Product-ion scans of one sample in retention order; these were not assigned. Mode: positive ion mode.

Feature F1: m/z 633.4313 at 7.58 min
631.3720,0.37; 629.9391,0.34; 611.1604,0.29;
548.4507,0.56; 466.8201,0.33; 463.3608,0.44;
458.8225,0.34; 434.8707,0.44; 404.8422,0.37;
399.1960,0.33; 396.2114,0.28; 393.0999,0.27;
389.1994,0.47; 382.3084,0.41; 379.3335,0.38;
379.2599,0.38; 379.0622,0.29; 377.2743,0.50;
319.0936,0.48; 291.9024,0.38; 285.0812,0.35;
283.1591,0.37; 262.9188,0.30; 246.9096,0.37;
226.9512,1.00; 221.1182,0.45; 184.0729,0.41;
158.9675,0.42

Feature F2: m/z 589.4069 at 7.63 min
587.2570,0.58; 569.2919,0.45; 524.4101,0.34;
506.3345,0.52; 500.3026,0.55; 449.1378,0.54;
435.2776,0.81; 419.2718,0.61; 392.8752,0.73;
390.8502,0.60; 379.3336,0.73; 377.1352,0.66;
333.1741,0.51; 323.8716,0.64; 320.8914,0.30;
319.1043,0.60; 317.9641,0.28; 317.1308,0.60;
301.9395,0.87; 289.1447,0.61; 267.2249,0.69;
255.9343,0.58; 250.0750,0.64; 233.1139,0.55;
227.1335,0.63; 193.0844,0.64; 178.9536,0.63;
133.9808,1.00

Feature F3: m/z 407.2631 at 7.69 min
405.3429,0.32; 393.1118,0.11; 392.1851,0.24;
389.1641,0.10; 359.2496,0.20; 347.0727,0.32;
339.2168,0.26; 309.2102,0.32; 297.1621,0.33;
296.1647,0.20; 295.1524,1.00; 286.8481,0.23;
282.1761,0.25; 281.1813,0.65; 266.2368,0.27;
251.1841,0.25; 235.0962,0.28; 223.0935,0.31;
197.1178,0.32; 185.1264,0.23; 169.0499,0.24;
165.0911,0.11; 165.0195,0.32; 149.0270,0.31;
135.0055,0.27; 116.0531,0.33; 109.1026,0.25

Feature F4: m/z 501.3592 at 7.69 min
499.4073,0.74; 499.2659,0.39; 498.9058,0.26;
469.3778,0.36; 467.3707,0.71; 444.3132,0.68;
434.8832,0.42; 405.3269,0.75; 370.7507,0.39;
315.1598,0.79; 299.1966,0.51; 278.9054,0.58;
252.1596,0.39; 237.1175,0.53; 235.1267,0.79;
226.9539,1.00; 221.1241,0.45; 158.9647,0.61;
149.9151,0.64; 145.0981,0.51; 137.0946,0.48;
135.0009,0.95

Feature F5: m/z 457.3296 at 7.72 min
455.2466,0.95; 454.4888,0.82; 453.5474,0.56;
441.3354,0.57; 418.1029,0.54; 357.2267,0.66;
347.3025,0.62; 331.2478,0.29; 331.2116,0.28;
321.0695,0.79; 262.9155,0.75; 261.1308,0.82;
243.0750,0.82; 211.1478,1.00; 200.9840,0.82;
181.0870,0.56; 120.0836,0.97; 107.9644,0.36

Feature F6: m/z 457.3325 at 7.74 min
445.4667,0.27; 441.2596,0.56; 416.1798,0.68;
415.2384,0.69; 401.3055,0.71; 341.2388,0.61;
329.1066,1.00; 301.0923,0.75; 295.1888,0.54;
290.1433,0.51; 146.9182,0.47

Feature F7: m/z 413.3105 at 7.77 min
411.7184,0.28; 411.2668,0.88; 376.1927,0.58;
367.1833,0.91; 365.9153,0.59; 353.2583,0.43;
328.3170,0.52; 325.2124,0.71; 313.2055,0.59;
273.2609,0.55; 239.1752,0.68; 218.1041,0.52;
217.1001,0.68; 201.1280,0.25; 173.0294,0.71;
150.1223,1.00; 141.9605,0.87; 140.9593,0.43;
130.9937,0.75

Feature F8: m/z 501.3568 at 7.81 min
498.0120,0.67; 485.3473,0.89; 458.4894,0.59;
393.2139,0.74; 387.2501,0.72; 387.1717,0.56;
279.9030,0.68; 194.9303,1.00; 158.9633,0.72;
109.1004,0.81; 107.9675,0.94

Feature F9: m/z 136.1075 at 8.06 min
136.1077,0.23; 134.0963,0.39; 132.0821,0.10;
122.0922,0.34; 121.0883,1.00; 120.1269,0.04;
120.0791,0.24; 108.0840,0.10; 107.0664,0.15;
106.0824,0.04; 106.0650,0.32; 105.0538,0.13;
103.0532,0.16; 91.9540,0.04; 91.0517,0.14

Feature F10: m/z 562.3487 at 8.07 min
560.3038,0.49; 559.3715,0.25; 559.3245,0.58;
499.3844,0.40; 468.8763,0.35; 427.2544,0.57;
426.3211,0.61; 425.1385,0.35; 418.9731,0.62;
406.3520,0.30; 356.9050,0.58; 306.8865,0.48;
288.9226,0.98; 273.9348,0.33; 226.9588,0.67;
220.9328,1.00; 207.0923,0.34; 189.1277,0.68

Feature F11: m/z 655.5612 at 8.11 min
617.0492,0.12; 599.4587,0.11; 599.3710,0.12;
576.4704,0.15; 561.2343,0.13; 557.4359,0.10;
510.1662,0.12; 475.3729,0.12; 463.1383,0.15;
448.8554,0.10; 404.9425,0.11; 381.0799,0.09;
340.2911,0.58; 339.3416,0.15; 339.2876,1.00;
337.2259,0.10; 337.1503,0.14; 311.9460,0.18;
301.2208,0.15; 299.9062,0.09; 297.2000,0.11;
294.9399,0.15; 277.1103,0.11; 262.9228,0.16;
226.9496,0.25; 200.9559,0.11; 158.9736,0.16;
90.9741,0.10

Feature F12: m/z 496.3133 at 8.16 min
494.3946,0.15; 494.3238,0.21; 472.3050,0.19;
469.5108,0.12; 453.3012,0.24; 439.2471,0.12;
431.1307,0.24; 401.2658,0.12; 392.2713,0.32;
382.2379,0.29; 374.0338,0.28; 367.3323,0.30;
363.8771,0.24; 342.1587,0.31; 319.2603,0.33;
294.9377,0.30; 288.9142,0.23; 272.9514,0.28;
258.1323,0.24; 258.0747,0.31; 251.1270,0.35;
237.8287,0.12; 231.1821,0.24; 227.9582,0.30;
226.9486,1.00; 193.0510,0.27; 158.9600,0.73;
133.0837,0.19

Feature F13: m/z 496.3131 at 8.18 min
494.4472,0.12; 493.2796,0.16; 477.1653,0.21;
463.3127,0.12; 454.3309,0.15; 441.2091,0.11;
431.3121,0.12; 383.3589,0.10; 383.2498,0.15;
379.9026,0.11; 379.0963,0.12; 377.2850,0.12;
360.8687,0.12; 344.9063,0.19; 322.2325,0.14;
320.8978,0.12; 315.9014,0.11; 315.1767,0.20;
314.1917,0.14; 294.9331,0.20; 289.9025,0.08;
275.8852,0.12; 262.9149,0.13; 242.9442,0.10;
226.9501,1.00; 158.9629,0.49

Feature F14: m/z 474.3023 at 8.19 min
472.7414,0.33; 472.3671,0.25; 472.2526,0.36;
471.3146,0.36; 470.9647,0.26; 431.2459,0.25;
429.0254,0.31; 419.2350,0.34; 413.2008,0.61;
407.2835,0.27; 363.1719,0.29; 360.8839,0.37;
351.2293,0.29; 315.1484,0.24; 310.9266,0.28;
309.2235,0.25; 307.2599,0.42; 288.9105,0.30;
288.1533,0.44; 251.1803,0.49; 250.1748,0.30;
222.1754,0.38; 221.1777,0.57; 200.9525,1.00;
144.0831,0.35; 134.0311,0.25; 121.9684,0.19;
56.9925,0.25

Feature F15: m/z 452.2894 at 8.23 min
450.5007,0.62; 450.3656,0.33; 450.3057,0.77;
450.1713,0.42; 449.3736,0.62; 447.8182,0.27;
447.4898,0.37; 433.3403,0.53; 413.2742,0.73;
405.1582,0.75; 395.2609,0.68; 395.2253,0.83;
385.1813,0.63; 381.2854,0.60; 360.8875,0.87;
347.1577,0.55; 336.9259,0.75; 333.1920,0.50;
323.2877,0.88; 289.0598,0.73; 248.9400,0.90;
226.9473,0.67; 211.0262,1.00; 184.0744,0.62

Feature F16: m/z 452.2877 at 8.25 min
450.7844,1.00; 450.7379,0.23; 450.4422,0.31;
450.3873,0.33; 450.2859,0.32; 449.2879,0.58;
442.4528,0.31; 396.2354,0.75; 387.1333,0.32;
385.1863,0.55; 383.2586,0.52; 383.1729,0.70;
301.2104,0.57; 273.8831,0.40; 237.0533,0.52;
233.1870,0.58; 167.0634,0.39; 128.9519,0.85

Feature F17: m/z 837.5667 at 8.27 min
823.6796,0.55; 797.5090,0.57; 777.4269,0.60;
762.7973,0.57; 684.3834,0.66; 647.4366,0.68;
616.1647,0.54; 598.4651,0.85; 590.1785,0.63;
589.1588,0.54; 553.1637,0.58; 522.4752,0.65;
506.1376,0.55; 502.8611,0.69; 498.9193,0.86;
476.4062,0.69; 437.1773,0.62; 431.3670,0.82;
430.9155,0.80; 414.8987,0.82; 412.2030,0.95;
378.2763,0.69; 369.2005,0.75; 362.9247,0.82;
326.2038,1.00; 317.1805,0.68; 279.9068,0.68;
226.9528,0.91

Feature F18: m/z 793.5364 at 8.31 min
790.5711,0.27; 789.4930,0.39; 731.4995,0.28;
684.8005,0.30; 616.8273,0.27; 596.8649,0.29;
585.5323,0.29; 533.4317,0.27; 530.8792,0.29;
419.9409,0.36; 408.3197,0.32; 406.3818,0.25;
405.1871,0.34; 266.1822,0.33; 251.1812,0.26;
251.1307,0.35; 250.1730,0.52; 243.9636,0.32;
226.9412,0.27; 223.1919,0.34; 222.1821,0.32;
221.1734,1.00; 220.1695,0.26; 206.1472,0.32;
184.0728,0.84; 164.1057,0.38; 158.9637,0.24;
141.0161,0.33

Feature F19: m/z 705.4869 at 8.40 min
639.9487,0.24; 602.2831,0.39; 601.4141,0.25;
549.9713,0.25; 538.4947,0.38; 506.8452,0.25;
505.3454,0.30; 503.8522,0.23; 499.1860,0.31;
448.3285,0.32; 437.2188,0.25; 430.9101,0.32;
426.2527,0.46; 424.3484,0.28; 413.1736,0.26;
362.9165,0.34; 336.9263,0.30; 326.8727,0.30;
311.1696,0.31; 294.9399,0.39; 284.9200,0.43;
270.9695,0.31; 262.9286,0.30; 226.9532,1.00;
217.1148,0.44; 184.0693,0.42; 177.1664,0.37;
106.9515,0.40

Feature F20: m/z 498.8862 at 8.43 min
497.3103,0.13; 497.2661,0.15; 497.1284,0.11;
496.3477,0.07; 473.1486,0.12; 457.1863,0.14;
429.3184,0.14; 388.8534,0.13; 381.2851,0.09;
364.2263,0.11; 363.9377,0.10; 317.0522,0.18;
297.1822,0.10; 294.9441,0.32; 267.1626,0.12;
260.1345,0.17; 238.1326,0.12; 227.9526,0.11;
226.9483,1.00; 226.9112,0.08; 218.9422,0.13;
161.0426,0.06; 158.9606,0.27; 123.0456,0.14

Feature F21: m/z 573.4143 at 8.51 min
566.8112,0.32; 546.4951,0.93; 521.1612,0.79;
516.4243,0.51; 504.4018,0.84; 487.3670,0.79;
472.4095,0.61; 437.2188,0.82; 405.3310,0.39;
381.2936,0.68; 379.2212,0.79; 375.0588,0.33;
372.8997,0.61; 330.8968,0.49; 307.1979,0.95;
301.2069,0.58; 296.1921,0.60; 289.2090,0.35;
265.9609,0.42; 262.9285,0.89; 246.9722,1.00;
226.9517,0.82; 205.0361,0.56; 200.9559,0.56;
158.9650,0.58; 127.0762,0.70

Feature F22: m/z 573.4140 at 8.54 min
557.3268,0.43; 504.3637,0.57; 503.3680,0.57;
461.2677,0.60; 446.2232,0.57; 386.2715,0.54;
378.9028,0.40; 359.2641,0.71; 311.9278,0.28;
306.8974,0.43; 304.2708,0.39; 294.1743,0.46;
226.9472,0.73; 217.1232,0.39; 216.9180,1.00;
214.1162,0.70; 213.0459,0.50; 183.0336,0.60;
175.0322,0.41

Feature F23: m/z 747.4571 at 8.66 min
745.3866,0.11; 729.8314,0.09; 707.0441,0.07;
641.8436,0.10; 576.8675,0.08; 521.2980,0.09;
514.8928,0.10; 489.9014,0.07; 472.8946,0.08;
472.1894,0.07; 446.9057,0.11; 425.2839,0.11;
408.8770,0.07; 405.9165,0.11; 404.9073,0.24;
388.2543,0.07; 387.2433,0.10; 386.2453,0.70;
385.2331,1.00; 362.9220,0.10; 319.1900,0.13;
303.1514,0.14; 287.1282,0.09; 272.9487,0.08;
268.9391,0.10; 226.9502,0.13; 221.1096,0.10;
200.9501,0.16

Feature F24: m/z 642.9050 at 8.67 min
640.4008,0.35; 639.3134,0.52; 637.9455,0.51;
624.4857,0.33; 623.4716,0.59; 568.8163,0.49;
530.1902,0.33; 520.8696,0.57; 517.4818,0.39;
516.4781,1.00; 514.8870,0.40; 510.8847,0.59;
492.2905,0.61; 430.9241,0.57; 386.2560,0.43;
370.9034,0.39; 363.2130,0.61; 336.9257,0.65;
307.1555,0.59; 303.8996,0.71; 302.9047,0.42;
288.9142,0.54; 242.9228,0.57; 226.9434,0.55;
221.1268,0.74; 200.9590,0.65; 177.1079,0.74;
138.1193,0.63

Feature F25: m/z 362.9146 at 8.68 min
361.2464,0.19; 361.1830,0.14; 302.8770,0.06;
296.9422,0.19; 275.1554,0.14; 252.0455,0.08;
248.9084,0.18; 231.8179,0.07; 227.9527,0.19;
226.9506,0.59; 224.9340,0.13; 193.9479,0.08;
159.9685,0.17; 158.9631,1.00; 149.0273,0.20;
119.0824,0.17; 63.8901,0.19

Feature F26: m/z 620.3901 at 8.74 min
618.4208,0.49; 616.8925,0.89; 614.1423,0.66;
598.8999,0.92; 598.3837,0.49; 570.8805,0.60;
540.8832,0.74; 507.8192,0.65; 486.9158,0.86;
485.9150,0.65; 466.8773,0.54; 466.2325,0.77;
430.9217,0.43; 416.8681,0.66; 415.8772,0.40;
413.0856,0.82; 405.2639,0.38; 401.9294,0.55;
353.3116,0.98; 353.2144,0.62; 350.9328,0.55;
336.9308,0.54; 294.9372,0.95; 289.1556,0.38;
261.9040,0.71; 226.9514,1.00; 217.8109,0.35;
200.9677,0.57

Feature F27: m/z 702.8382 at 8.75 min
682.8604,0.17; 658.4886,0.17; 657.2789,0.10;
599.8890,0.15; 598.3837,0.21; 572.4031,0.10;
557.4467,0.10; 546.3755,0.12; 538.8701,0.13;
505.2124,0.10; 501.3817,0.13; 483.3477,0.15;
430.9058,0.13; 430.8391,0.13; 430.2734,0.14;
414.1460,0.10; 366.9449,0.12; 362.9244,0.39;
362.8581,0.13; 354.8995,0.10; 336.9271,0.12;
306.8987,0.15; 294.9290,0.25; 274.1736,0.15;
270.9669,0.12; 226.9509,1.00; 200.9543,0.14;
158.9669,0.35

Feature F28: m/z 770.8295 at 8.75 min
769.0449,0.13; 768.5939,0.21; 766.5688,0.17;
702.8762,0.10; 653.9208,0.09; 598.9291,0.11;
566.8853,0.13; 530.8479,0.15; 502.8712,0.12;
487.8428,0.09; 482.3594,0.11; 440.8896,0.12;
431.9469,0.10; 431.9138,0.10; 431.1820,0.10;
430.9105,0.34; 415.2565,0.12; 414.2757,0.11;
410.3478,0.10; 409.0627,0.11; 400.8728,0.10;
364.9309,0.09; 362.9303,0.22; 294.9362,0.24;
226.9501,0.65; 184.0751,1.00; 158.9721,0.14;
129.0878,0.11

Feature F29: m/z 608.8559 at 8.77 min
606.4141,0.13; 606.3798,0.13; 582.5227,0.09;
577.3915,0.41; 576.8874,0.19; 576.3970,0.48;
576.0898,0.14; 574.9821,0.09; 541.1318,0.16;
502.3092,0.10; 499.4854,0.17; 486.8589,0.11;
442.9062,0.13; 424.9811,0.16; 386.2812,0.12;
378.9124,0.09; 336.9275,0.26; 335.1870,0.12;
335.1433,0.16; 281.0775,0.15; 270.9735,0.12;
255.9415,0.13; 253.1062,0.11; 226.9528,0.15;
200.9524,1.00; 184.0752,0.12; 174.9462,0.12;
135.0059,0.16

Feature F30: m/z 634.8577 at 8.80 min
632.3543,0.15; 631.5888,0.13; 631.4338,0.19;
601.2873,0.12; 598.8906,0.08; 598.4213,0.14;
598.3871,0.18; 504.8668,0.09; 498.8126,0.09;
488.1934,0.14; 459.2960,0.14; 430.9083,0.14;
430.1898,0.12; 429.3687,0.14; 379.9114,0.10;
362.9376,0.38; 335.2480,0.16; 326.8979,0.10;
305.1747,0.10; 296.9393,0.11; 294.9411,0.22;
267.1599,0.10; 227.9621,0.15; 226.9523,1.00;
200.9418,0.18; 158.9662,0.25; 135.0888,0.14;
129.9822,0.13

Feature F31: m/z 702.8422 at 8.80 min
700.5496,0.08; 699.4544,0.15; 685.4199,0.11;
598.8936,0.12; 569.8668,0.09; 566.8753,0.09;
533.8634,0.06; 529.4811,0.12; 514.8698,0.08;
479.0639,0.12; 472.9028,0.06; 431.1562,0.11;
430.9145,0.12; 379.3763,0.11; 364.9377,0.08;
362.9247,0.14; 358.8424,0.09; 339.1326,0.08;
298.9041,0.07; 294.9367,0.08; 228.9547,0.08;
226.9500,1.00; 216.9243,0.13; 200.9559,0.14;
158.9635,0.10; 107.9645,0.11; 90.9760,0.04

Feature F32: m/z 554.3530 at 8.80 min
552.6348,0.53; 552.4150,0.67; 547.1793,0.27;
515.0414,0.56; 513.1508,0.29; 484.9756,0.56;
472.9288,0.52; 448.1347,0.71; 404.9184,0.56;
401.8327,0.24; 390.8621,0.68; 382.2970,0.73;
371.7861,0.68; 370.6588,0.76; 362.9293,0.64;
354.2167,1.00; 351.9169,0.61; 347.8927,0.64;
336.9358,0.77; 283.8864,0.61; 282.9014,0.79;
266.1038,0.74; 262.9253,0.97; 239.0768,0.29;
238.9353,0.55; 226.9545,0.76; 223.1857,0.58;
200.9519,1.00

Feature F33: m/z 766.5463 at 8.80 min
764.5792,0.08; 764.5242,0.10; 761.8412,0.08;
708.4861,0.08; 707.4955,0.09; 703.2808,0.06;
597.3021,0.08; 585.5029,0.07; 566.9014,0.11;
561.5219,0.10; 556.9286,0.12; 526.2986,0.07;
481.1483,0.12; 430.9290,0.08; 424.8830,0.12;
422.8779,0.11; 385.2209,0.08; 362.9255,0.09;
355.8854,0.11; 336.9409,0.08; 294.9399,0.11;
288.9203,0.07; 228.9577,0.10; 226.9558,0.14;
200.9474,0.08; 185.0744,0.16; 184.0724,1.00;
80.0840,0.07

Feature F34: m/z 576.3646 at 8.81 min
574.4372,0.55; 574.3336,0.36; 573.4396,0.37;
573.3422,0.61; 569.8329,0.22; 565.3807,0.43;
515.8858,0.62; 494.1338,0.47; 476.3101,0.45;
459.4277,0.39; 444.3506,0.34; 438.1718,0.39;
419.3245,0.62; 390.2324,0.42; 373.2146,1.00;
362.9213,0.47; 353.9017,0.68; 352.9589,0.40;
336.9234,0.50; 307.1592,0.41; 306.8977,0.35;
276.1237,0.46; 265.9574,0.50; 244.9713,0.26;
236.9213,0.46; 164.0825,0.57; 133.0861,0.51;
90.9721,0.18

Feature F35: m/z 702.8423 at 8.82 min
700.5487,0.13; 669.4398,0.16; 659.8301,0.21;
620.1273,0.13; 587.8546,0.13; 587.6809,0.12;
556.8340,0.14; 457.2931,0.11; 444.3254,0.11;
437.2725,0.13; 430.9208,0.30; 382.3665,0.16;
374.0609,0.12; 365.1350,0.13; 364.9259,0.11;
363.9229,0.13; 362.9197,0.19; 311.9105,0.17;
294.9402,0.23; 227.9498,0.12; 226.9525,1.00;
209.0074,0.19; 200.9532,0.19; 200.1271,0.26;
186.8878,0.12; 158.9634,0.12; 135.0031,0.17;
119.0869,0.12

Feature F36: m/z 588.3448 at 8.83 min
588.3420,0.08; 585.4252,0.09; 584.8764,0.13;
570.8547,0.09; 555.3641,0.20; 554.8790,0.36;
554.6431,0.14; 554.3812,1.00; 554.3524,0.26;
532.2868,0.14; 528.8442,0.15; 519.2589,0.10;
485.3125,0.10; 483.2104,0.14; 454.1450,0.15;
451.3206,0.13; 404.9060,0.13; 357.0310,0.15;
345.1916,0.13; 337.9495,0.18; 311.1658,0.13;
309.1890,0.10; 294.9396,0.09; 226.9501,0.12;
200.9557,0.10; 197.9764,0.15; 163.7946,0.09;
123.0789,0.10

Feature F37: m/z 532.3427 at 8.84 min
530.5072,0.46; 529.3390,0.43; 513.5564,0.41;
500.2981,0.43; 487.2044,0.41; 474.4099,0.54;
467.3168,0.54; 467.2804,0.47; 466.3516,0.40;
465.3551,0.38; 463.3395,0.41; 449.7749,0.53;
445.3248,0.47; 430.9082,0.61; 393.2302,0.54;
366.9019,0.43; 362.9330,1.00; 329.0170,0.57;
265.9706,0.40; 262.9265,0.50; 226.9475,0.47;
200.9579,0.47; 199.1178,0.78; 192.9213,0.50;
177.1081,0.54; 166.0899,0.49; 163.0721,0.60;
133.0859,0.40

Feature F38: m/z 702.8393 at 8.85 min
700.5590,0.17; 637.3383,0.17; 587.3775,0.08;
571.8636,0.10; 554.9201,0.09; 548.8610,0.09;
508.1901,0.10; 492.8256,0.09; 458.3282,0.10;
445.3458,0.11; 444.3159,0.12; 444.2875,0.14;
429.2573,0.09; 399.8802,0.10; 362.9209,0.14;
362.8458,0.11; 349.2823,0.15; 320.8665,0.08;
295.2065,0.09; 294.9359,0.19; 270.1707,0.11;
264.1368,0.09; 227.7637,0.11; 227.1395,0.16;
226.9522,1.00; 158.9661,0.12; 147.0850,0.18;
115.0732,0.16

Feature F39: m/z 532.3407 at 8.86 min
530.5618,0.86; 529.8287,0.77; 529.4164,0.54;
499.3589,0.54; 495.0766,0.69; 489.2003,0.88;
464.3378,0.69; 430.9574,0.92; 396.2191,0.66;
392.3346,0.65; 377.1967,0.71; 366.9207,0.77;
356.1516,0.88; 330.9182,0.72; 262.9251,0.62;
258.9420,0.63; 257.9694,0.92; 243.9414,0.69;
226.9607,0.68; 210.1137,0.78; 200.9557,0.62;
158.9650,0.88; 155.0708,0.83; 151.0746,1.00;
133.0838,0.65

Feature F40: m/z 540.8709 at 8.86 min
539.3351,0.39; 538.5634,0.16; 538.3741,0.11;
510.8221,0.23; 510.3446,0.20; 501.8034,0.13;
498.9010,0.13; 492.8385,0.14; 476.3144,0.20;
440.3241,0.11; 405.2224,0.19; 404.9170,0.20;
378.9032,0.13; 336.9734,0.25; 336.9251,0.40;
309.1820,0.14; 307.2778,0.16; 268.9354,0.12;
266.9222,0.16; 265.9607,0.15; 246.9439,0.17;
242.9416,0.10; 226.9607,0.22; 201.9613,0.15;
200.9515,1.00; 188.1005,0.18; 132.9667,0.22;
129.9866,0.19

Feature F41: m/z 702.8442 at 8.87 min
666.7752,0.15; 660.0807,0.19; 598.3817,0.10;
572.8393,0.11; 566.8605,0.16; 521.8425,0.11;
464.0934,0.10; 462.0977,0.13; 446.8965,0.15;
446.3413,0.11; 444.3215,0.12; 430.9149,0.11;
404.3095,0.18; 376.0574,0.11; 362.9248,0.19;
359.3210,0.11; 353.9055,0.10; 294.9336,0.10;
294.9288,0.22; 291.1241,0.10; 266.1457,0.12;
232.9224,0.10; 227.9543,0.10; 226.9494,1.00;
211.0928,0.16; 175.9498,0.12; 169.1041,0.11;
158.9650,0.25

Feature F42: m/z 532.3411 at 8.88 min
530.4383,0.18; 529.4167,0.25; 525.6639,0.22;
514.4045,0.26; 494.3641,0.45; 467.3232,0.36;
467.2931,0.29; 437.3892,0.32; 430.9080,0.31;
384.2330,0.21; 362.9154,0.71; 345.2102,0.32;
333.1958,0.23; 331.9256,0.32; 311.9317,0.31;
310.2714,0.34; 296.8534,0.37; 276.2660,0.18;
270.9693,0.29; 265.9576,0.38; 262.9316,0.31;
226.9557,1.00; 207.0957,0.37; 205.0759,0.36;
200.9530,0.32; 188.0992,0.52; 166.0924,0.41;
158.9624,0.32

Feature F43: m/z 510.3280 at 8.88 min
507.7773,0.58; 480.6592,0.84; 472.1757,0.40;
465.2648,0.61; 461.3752,0.61; 460.3712,0.67;
422.2599,0.56; 403.0062,0.54; 378.9227,0.46;
349.1445,0.59; 343.2496,0.65; 309.1962,0.58;
307.8608,0.44; 297.1243,0.57; 288.9212,0.59;
253.0642,0.65; 242.9199,1.00; 239.9575,0.68;
231.1067,0.86; 223.9325,0.49; 210.1167,0.74;
200.9659,0.54

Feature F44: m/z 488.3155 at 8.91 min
486.1161,0.35; 482.8701,0.22; 481.1268,0.26;
471.2773,0.56; 469.3438,0.43; 445.3336,0.41;
423.1279,0.39; 404.9027,0.59; 372.7733,0.49;
367.9018,0.59; 282.9418,0.53; 259.0450,0.44;
216.9207,1.00; 200.9508,0.55; 197.9796,0.46;
158.9668,0.57; 128.9542,0.54; 123.1188,0.53;
107.9666,0.60

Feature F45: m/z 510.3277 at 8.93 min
508.5399,0.51; 507.3557,0.49; 507.3199,0.37;
498.0213,0.88; 481.8335,0.54; 472.3487,0.60;
468.3089,0.38; 465.0544,0.43; 441.2643,0.49;
377.1775,0.75; 372.1774,1.00; 354.2763,0.65;
332.7527,0.57; 331.2370,0.34; 329.2370,0.83;
258.9133,0.65; 239.9637,0.60; 223.1350,0.55;
158.9635,0.72

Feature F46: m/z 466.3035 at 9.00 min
463.2919,0.49; 460.1104,0.31; 459.1333,0.22;
450.4120,0.19; 441.3268,0.25; 427.2799,0.40;
352.1628,0.38; 350.1974,0.45; 339.1432,0.26;
330.2379,0.33; 329.2385,1.00; 311.2500,0.31;
294.3110,0.41; 285.8139,0.54; 262.9120,0.52;
242.9198,0.40; 226.9524,0.38; 184.1203,0.48;
175.9524,0.52; 139.0166,0.45

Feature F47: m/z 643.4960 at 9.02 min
626.5119,0.05; 625.4967,0.04; 520.5007,0.20;
519.5795,0.03; 519.4946,0.42; 519.4176,0.04;
518.4924,1.00; 502.4836,0.05; 501.4863,0.22;
500.4821,0.61; 430.1027,0.04; 391.2828,0.04;
334.3081,0.04; 280.2617,0.14; 263.2546,0.10;
262.2508,0.47; 256.2663,0.03; 226.9541,0.03;
193.1939,0.03; 165.1639,0.03; 163.1432,0.03;
151.1432,0.06; 147.1149,0.05; 135.0013,0.03;
126.0317,0.03; 119.0883,0.04; 109.1019,0.05;
95.0873,0.03

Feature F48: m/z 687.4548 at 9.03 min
685.4418,0.50; 619.4931,0.36; 603.4260,0.42;
599.8821,0.42; 560.8188,0.50; 540.8909,0.64;
504.1198,0.42; 491.2670,0.60; 483.8362,0.68;
472.9197,0.35; 466.2310,0.56; 460.8622,0.45;
443.3486,0.47; 429.0756,0.40; 417.2284,0.74;
409.2184,0.67; 404.9100,0.43; 366.9017,0.43;
362.9246,0.42; 333.1739,0.45; 331.2695,0.53;
324.9467,0.48; 317.1660,0.43; 298.9176,0.44;
269.1182,0.64; 200.9473,0.36; 170.0033,1.00;
158.9659,0.67

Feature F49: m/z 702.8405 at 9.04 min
701.2233,0.13; 578.8901,0.10; 489.3676,0.10;
481.2177,0.12; 466.2224,0.14; 462.8895,0.09;
430.9162,0.23; 430.8459,0.12; 393.2938,0.14;
389.1992,0.14; 364.8575,0.14; 363.9250,0.09;
362.9255,0.25; 362.8569,0.09; 346.0388,0.09;
296.9390,0.11; 295.9282,0.12; 294.9394,0.10;
290.9238,0.14; 226.9511,1.00; 216.9289,0.16;
190.0214,0.09; 160.9644,0.11; 158.9640,0.15;
149.9516,0.10; 149.1314,0.16; 147.0414,0.15;
140.0745,0.16

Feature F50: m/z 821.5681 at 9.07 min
819.3623,0.50; 770.8108,0.43; 763.4929,0.55;
762.7980,0.44; 758.4949,0.47; 712.1653,0.43;
688.4769,0.75; 687.4922,0.61; 668.8903,0.41;
651.8553,0.41; 650.9309,0.54; 638.4600,0.48;
631.4344,0.49; 559.9013,0.46; 545.3611,0.41;
498.8886,0.52; 447.8951,0.43; 446.9142,0.51;
398.2428,0.48; 385.1822,0.45; 381.2823,0.47;
336.9242,0.41; 319.3181,0.59; 226.9480,0.42;
200.9251,0.50; 184.0803,0.55; 158.9637,1.00;
135.0103,0.53

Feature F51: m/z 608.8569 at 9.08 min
596.8066,0.08; 519.3143,0.11; 514.8839,0.12;
498.7331,0.10; 446.9016,0.12; 429.2620,0.12;
413.2711,0.14; 378.9107,0.11; 338.9388,0.08;
336.9217,0.31; 336.2220,0.09; 333.9451,0.09;
320.8776,0.09; 317.9042,0.12; 312.9594,0.11;
310.9173,0.13; 294.9334,0.10; 290.9040,0.12;
268.9424,0.12; 267.1244,0.11; 265.9547,0.11;
249.1558,0.13; 239.9086,0.09; 226.9491,0.24;
201.9560,0.28; 200.9513,1.00; 158.9587,0.17;
146.9801,0.15

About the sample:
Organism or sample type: Acropora yongei
MS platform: maXis
Preparation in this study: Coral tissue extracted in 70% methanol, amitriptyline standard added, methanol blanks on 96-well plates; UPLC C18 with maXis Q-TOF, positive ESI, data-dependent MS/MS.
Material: coral tissue extract
Extract: 70% methanol
Method: C18 UPLC, positive ESI, maXis Q-TOF
Data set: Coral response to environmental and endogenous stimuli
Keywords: coral, bleaching, growth, ontogeny
MassIVE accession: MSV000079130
